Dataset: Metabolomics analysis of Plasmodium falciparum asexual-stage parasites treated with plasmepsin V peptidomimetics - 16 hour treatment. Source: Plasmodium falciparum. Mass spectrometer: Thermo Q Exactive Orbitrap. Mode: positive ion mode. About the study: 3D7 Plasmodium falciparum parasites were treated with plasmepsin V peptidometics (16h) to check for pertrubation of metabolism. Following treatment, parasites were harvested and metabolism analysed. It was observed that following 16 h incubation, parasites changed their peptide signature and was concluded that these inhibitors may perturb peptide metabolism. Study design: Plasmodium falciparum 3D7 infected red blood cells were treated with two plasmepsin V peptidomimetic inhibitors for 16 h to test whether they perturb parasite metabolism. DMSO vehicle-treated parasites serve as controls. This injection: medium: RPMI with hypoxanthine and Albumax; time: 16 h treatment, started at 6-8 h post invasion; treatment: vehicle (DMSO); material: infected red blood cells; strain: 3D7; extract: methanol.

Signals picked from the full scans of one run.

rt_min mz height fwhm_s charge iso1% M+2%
14.42 184.010 8.1e4 9 - - -
14.42 476.742 8.1e4 9 - - -
14.42 263.087 8.1e4 10 - - -
14.42 86.096 7.7e4 3 - - -
14.42 130.069 7.6e4 8 - - -
14.42 640.698 3.6e4 8 - - -
14.43 156.055 1.0e5 8 - - -
14.43 156.094 8.1e4 8 - - -
14.43 158.154 7.2e4 4 - - -
14.45 156.090 1.1e5 7 - - -
14.45 100.112 9.9e4 9 - - -
14.45 212.061 8.4e4 5 - - -
14.45 384.149 8.1e4 17 - - -
14.45 462.348 6.6e4 13 - - -
14.45 189.123 6.5e4 10 - - -
14.45 227.138 6.0e4 4 - - -
14.45 212.122 5.9e4 5 - - -
14.45 173.081 5.5e4 10 - - -
14.45 212.128 5.2e4 12 - - -
14.47 229.181 1.1e5 15 - - -
14.47 400.243 8.0e4 31 - - -
14.48 194.084 7.7e4 28 - - -
14.48 815.697 6.9e4 20 - - -
14.48 301.920 6.7e4 9 - - -
14.48 392.287 6.6e4 6 - - -
14.48 268.104 6.3e4 9 - - -
14.48 284.221 5.8e4 4 - - -
14.48 251.164 5.5e4 21 - - -
14.48 499.796 3.5e4 7 - - -
14.50 249.108 2.5e5 13 - - -
14.50 306.129 1.2e5 10 - - -
14.50 167.034 1.2e5 26 - - -
14.50 175.119 1.1e5 17 - - -
14.50 187.020 1.0e5 13 - - -
14.50 212.079 7.3e4 7 - - -
14.50 195.065 3.3e4 10 - - -
14.51 470.143 8.0e4 10 - - -
14.51 245.954 7.2e4 6 - - -
14.51 359.147 6.1e4 12 - - -
14.51 207.998 5.9e4 17 - - -
14.51 786.758 5.4e4 11 - - -
14.53 148.050 1.8e5 10 - - -
14.53 148.037 1.3e5 12 - - -
14.53 146.980 8.5e4 4 - - -
14.53 258.118 6.9e4 8 - - -
14.53 268.085 6.7e4 8 - - -
14.53 327.008 5.7e4 13 - - -
14.53 393.311 5.4e4 8 - - -
14.54 317.894 2.7e5 20 - - -
14.54 707.855 1.2e5 9 - - -
14.54 215.618 1.1e5 10 - - -
14.54 225.970 1.1e5 10 - - -
14.54 617.177 9.5e4 27 - - -
14.54 340.302 8.8e4 5 - - -
14.54 209.068 7.1e4 5 - - -
14.54 586.846 6.9e4 5 - - -
14.54 340.203 6.7e4 7 - - -
14.54 247.166 5.9e4 26 - - -
14.54 250.188 5.2e4 12 - - -
14.56 188.014 1.5e5 13 - - -
14.56 149.058 1.4e5 14 - - -
14.56 631.944 1.1e5 10 - - -
14.56 218.110 8.7e4 7 - - -
14.56 309.058 7.6e4 10 - - -
14.58 371.024 1.0e5 8 - - -
14.58 669.900 1.0e5 9 - - -
14.58 100.112 9.5e4 5 - - -
14.58 807.811 8.2e4 7 - - -
14.58 584.848 8.2e4 14 - - -
14.58 212.074 8.0e4 11 - - -
14.58 430.963 7.9e4 9 - - -
14.58 351.068 6.9e4 12 - - -
14.58 131.034 5.6e4 8 - - -
14.59 408.981 2.5e5 12 - - -
14.59 148.040 1.8e5 12 - - -
14.59 361.883 1.4e5 19 - - -
14.59 323.144 9.4e4 8 - - -
14.59 486.891 7.4e4 10 - - -
14.59 633.942 6.3e4 5 - - -
14.59 112.087 6.1e4 19 - - -
14.61 263.926 1.4e5 13 - - -
14.61 351.250 8.8e4 3 - - -
14.61 718.467 8.5e4 11 - - -
14.61 148.015 7.7e4 11 - - -
14.61 709.856 5.7e4 8 - - -
14.62 484.892 2.0e5 13 - - -
14.62 335.063 1.8e5 13 - - -
14.62 461.840 1.0e5 16 - - -
14.62 319.892 1.0e5 16 - - -
14.62 452.358 7.7e4 33 - - -
14.62 410.980 7.1e4 9 - - -
14.62 190.119 6.1e4 11 - - -
14.62 497.336 5.6e4 9 - - -
14.64 251.054 2.1e5 100 - - -
14.64 684.803 1.2e5 13 - - -
14.64 784.760 1.1e5 6 - - -
14.64 686.800 8.5e4 3 - - -
14.64 349.765 7.0e4 11 - - -
14.66 399.839 1.0e5 16 - - -
14.66 310.113 8.7e4 8 - - -
14.66 168.006 8.4e4 5 - - -
14.66 561.796 7.8e4 7 - - -
14.66 342.265 7.3e4 10 - - -
14.66 245.186 7.2e4 14 - - -
14.67 661.752 1.5e5 5 - - -
14.67 147.126 1.4e5 7 - - -
14.67 198.097 1.1e5 9 - - -
14.67 663.752 4.8e4 6 - - -
14.69 276.195 9.8e4 6 - - -
14.70 413.789 1.0e5 6 - - -
14.72 130.068 2.8e5 6 - - -
14.72 717.466 2.4e5 102 - - -
14.72 130.063 2.2e5 14 - - -
14.72 340.189 1.6e5 7 - - -
14.72 100.112 1.1e5 9 - - -
14.72 212.060 1.0e5 9 - - -
14.72 235.117 9.6e4 11 - - -
14.72 340.340 7.8e4 9 - - -
14.72 622.726 4.0e4 7 - - -
14.73 130.030 2.5e5 9 - - -
14.73 358.164 1.6e5 9 - - -
14.73 130.090 9.1e4 9 - - -
14.73 340.829 4.1e4 15 - - -
14.75 147.046 1.1e5 5 - - -
14.75 264.119 5.7e4 8 - - -
14.75 216.868 4.4e4 20 - - -
14.77 167.022 2.9e5 15 - - -
14.77 277.229 2.4e5 34 - - -
14.77 114.091 9.9e4 6 - - -
14.77 145.097 9.1e4 13 - - -
14.77 679.449 4.4e4 8 - - -
14.77 719.467 4.3e4 7 - - -
14.78 293.145 1.5e5 4 - - -
14.78 131.047 1.3e5 11 - - -
14.78 171.149 1.1e5 61 - - -
14.78 434.075 9.4e4 9 - - -
14.78 322.944 5.1e4 14 - - -
14.80 224.986 1.3e5 13 - - -
14.80 131.047 1.1e5 14 - - -
14.80 85.048 1.0e5 10 - - -
14.81 260.944 1.8e5 11 - - -
14.81 340.216 1.4e5 348 - - -
14.81 697.538 1.1e5 56 - - -
14.81 285.241 9.5e4 11 - - -
14.81 176.868 4.7e4 23 - - -
14.83 130.039 2.7e5 18 - - -
14.83 147.126 2.4e5 5 - - -
14.83 409.153 1.4e5 19 - - -
14.84 130.042 1.9e5 16 - - -
14.84 300.205 9.8e4 10 - - -
14.86 171.076 7.8e4 18 - - -
14.86 422.901 6.1e4 9 - - -
14.86 679.569 4.1e4 5 - - -
14.88 489.114 9.5e4 14 - - -
14.88 747.691 8.4e4 12 - - -
14.89 147.028 2.9e5 19 - - -
14.89 100.112 1.1e5 150 - - -
14.89 209.165 1.1e5 20 - - -
14.89 147.041 9.1e4 18 - - -
14.89 749.689 8.0e4 10 - - -
14.89 151.096 7.2e4 8 - - -
14.89 526.373 5.6e4 9 - - -
14.91 462.349 7.7e4 12 - - -
14.91 649.735 6.1e4 10 - - -
14.92 303.879 8.8e4 12 - - -
14.92 647.736 8.6e4 12 - - -
14.92 617.178 6.9e4 35 - - -
14.92 298.812 4.9e4 7 - - -
14.94 209.956 2.0e5 14 - - -
14.94 247.912 1.8e5 15 - - -
14.94 212.061 7.3e4 5 - - -
14.94 347.868 5.9e4 12 - - -
14.94 340.339 5.3e4 8 - - -
14.94 150.027 4.9e4 6 - - -
14.94 90.055 4.7e4 11 - - -
14.94 453.238 4.7e4 7 - - -
14.94 156.101 4.3e4 8 - - -
14.96 172.000 1.6e5 11 - - -
14.96 245.061 1.2e5 13 - - -
14.96 192.138 1.2e5 346 - - -
14.96 173.021 1.1e5 11 - - -
14.96 340.190 8.1e4 6 - - -
14.96 227.138 5.6e4 7 - - -
14.96 176.103 5.4e4 4 - - -
14.96 713.171 5.4e4 11 - - -
14.96 614.654 5.2e4 5 - - -
14.97 288.119 6.7e4 10 - - -
14.97 847.647 6.1e4 9 - - -
14.97 327.008 6.1e4 9 - - -
14.97 88.039 5.5e4 13 - - -
14.97 385.823 5.4e4 10 - - -
14.97 284.222 5.3e4 12 - - -
14.97 212.135 3.7e4 9 - - -
14.99 130.966 5.6e4 6 - - -
14.99 447.825 4.5e4 14 - - -
14.99 639.701 4.0e4 6 - - -
14.99 101.060 3.8e4 6 - - -
14.99 151.032 3.7e4 13 - - -
14.99 280.150 3.5e4 5 - - -
15.00 118.086 2.9e5 25 - - -
